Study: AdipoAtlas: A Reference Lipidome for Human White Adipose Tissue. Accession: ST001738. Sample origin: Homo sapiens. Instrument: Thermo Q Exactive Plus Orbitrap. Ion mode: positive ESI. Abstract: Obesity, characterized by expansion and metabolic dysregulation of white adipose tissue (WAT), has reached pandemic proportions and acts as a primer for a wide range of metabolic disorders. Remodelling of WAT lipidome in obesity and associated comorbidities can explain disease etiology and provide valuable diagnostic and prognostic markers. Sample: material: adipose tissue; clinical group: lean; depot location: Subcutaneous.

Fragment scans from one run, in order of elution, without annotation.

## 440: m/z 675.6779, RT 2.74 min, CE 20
(57.0343 0.16)
(59.0501 1.00)
(114.9093 0.13)
(117.0913 0.68)
(175.1332 0.28)
(176.1368 0.19)
(233.1744 0.15)
(365.3719 0.11)
(442.0554 0.14)

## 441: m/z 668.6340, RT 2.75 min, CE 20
(59.0500 1.00)
(102.0332 0.29)
(117.0914 0.48)
(133.0859 0.53)
(151.0198 0.24)
(175.1330 0.51)
(177.1125 0.32)
(199.1328 0.58)
(227.2000 0.31)
(306.0459 0.25)
(412.3110 0.82)
(616.6810 0.28)

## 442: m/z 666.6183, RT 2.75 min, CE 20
(57.0209 0.05)
(57.0345 0.12)
(59.0501 1.00)
(71.0643 0.96)
(87.0447 0.07)
(89.0605 0.10)
(99.0807 0.07)
(115.0755 0.17)
(117.0913 0.65)
(133.0858 0.11)
(175.1321 0.35)
(233.1748 0.12)
(283.2630 0.31)

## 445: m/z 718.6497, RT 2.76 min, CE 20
(59.0501 0.64)
(89.0603 0.56)
(101.0599 0.54)
(117.0911 0.45)
(125.0173 0.39)
(126.8439 0.36)
(133.0853 0.55)
(141.0653 0.37)
(159.8420 0.46)
(184.0732 1.00)
(358.0345 0.42)
(410.3203 0.42)

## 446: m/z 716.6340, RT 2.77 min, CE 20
(57.0345 0.18)
(59.0500 1.00)
(73.0293 0.13)
(87.0447 0.10)
(89.0603 0.23)
(101.0602 0.79)
(101.0968 0.19)
(108.0334 0.08)
(115.0758 0.15)
(117.0916 0.42)
(124.0803 0.10)
(131.0888 0.13)
(133.0862 0.33)
(137.1066 0.08)
(146.0935 0.13)
(175.1327 0.41)
(177.1118 0.15)
(190.1193 0.10)
(204.1357 0.10)
(233.1750 0.20)
(284.2667 0.11)
(385.8112 0.24)

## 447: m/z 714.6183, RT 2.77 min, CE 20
(51.9925 0.05)
(59.0501 0.18)
(89.0604 0.19)
(117.0914 0.18)
(133.0862 0.17)
(157.0666 0.10)
(175.0749 0.04)
(175.1324 0.08)
(177.1124 0.11)
(184.9640 0.05)
(227.2017 0.07)
(283.2631 1.00)
(313.2724 0.10)
(341.3043 0.17)
(381.8716 0.05)
(413.3067 0.59)
(441.3381 0.56)
(441.3897 0.07)
(579.5351 0.18)
(679.5692 0.52)

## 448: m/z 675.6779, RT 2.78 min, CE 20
(57.0345 0.20)
(59.0500 1.00)
(64.9592 0.16)
(103.9446 0.13)
(115.0756 0.23)
(117.0913 0.86)
(118.0947 0.18)
(141.8745 0.15)
(175.1332 0.36)
(200.8052 0.13)
(230.7640 0.13)
(233.1758 0.31)
(287.8032 0.15)
(368.7249 0.15)
(440.8339 0.14)
(534.4744 0.17)

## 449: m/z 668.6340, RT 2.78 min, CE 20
(59.0500 1.00)
(87.0448 0.34)
(117.0911 0.69)
(133.0866 0.38)
(145.9538 0.29)
(199.1322 0.43)
(215.1288 0.33)
(271.2547 0.36)
(313.2711 0.40)
(374.8779 0.29)
(405.1355 0.33)
(412.3108 0.75)
(579.3991 0.30)
(650.5405 0.46)
(663.3215 0.30)

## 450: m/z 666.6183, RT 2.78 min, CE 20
(50.9402 0.06)
(57.0343 0.11)
(59.0500 1.00)
(60.0534 0.10)
(87.0449 0.08)
(99.0489 0.07)
(115.0753 0.10)
(117.0913 0.68)
(133.0860 0.13)
(160.9559 0.06)
(175.1328 0.28)
(176.1365 0.07)
(213.0400 0.07)
(233.1757 0.15)
(234.1800 0.09)
(283.2634 0.36)
(301.1202 0.07)
(327.3822 0.08)
(367.2854 0.07)
(419.2294 0.07)
(459.1828 0.08)
(576.9529 0.08)

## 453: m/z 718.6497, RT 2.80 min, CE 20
(59.0500 0.87)
(66.9649 0.37)
(89.0604 0.47)
(97.9917 0.31)
(133.0858 0.39)
(135.1485 0.38)
(184.0741 1.00)
(194.0961 0.37)
(241.8836 0.36)
(289.7958 0.32)
(459.2070 0.37)
(580.7578 0.45)
(588.1586 0.36)
(588.9827 0.35)
(620.6275 0.38)
(674.3750 0.35)
(695.1183 0.35)

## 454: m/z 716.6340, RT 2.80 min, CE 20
(57.0345 0.13)
(59.0500 1.00)
(80.0551 0.09)
(87.0446 0.18)
(89.0604 0.24)
(101.0603 0.75)
(103.0751 0.09)
(115.0757 0.17)
(117.0916 0.56)
(118.0951 0.08)
(124.0814 0.08)
(131.0886 0.09)
(133.0863 0.29)
(137.1059 0.08)
(175.1338 0.39)
(177.1123 0.19)
(190.1199 0.10)
(233.1752 0.39)
(385.8125 0.26)
(414.3138 0.11)
(415.3127 0.12)
(681.5723 0.23)

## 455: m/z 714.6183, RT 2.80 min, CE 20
(59.0502 0.15)
(71.0862 0.05)
(89.0604 0.07)
(109.0760 0.03)
(117.0914 0.14)
(133.0861 0.08)
(143.1188 0.04)
(157.0669 0.13)
(168.1063 0.05)
(175.1330 0.04)
(239.2365 0.04)
(267.2690 0.04)
(283.2632 0.42)
(313.2741 0.19)
(341.3054 0.20)
(412.3116 0.05)
(413.3071 1.00)
(441.3380 0.95)
(441.3951 0.05)
(579.5386 0.30)
(679.5682 0.82)
(690.0138 0.04)
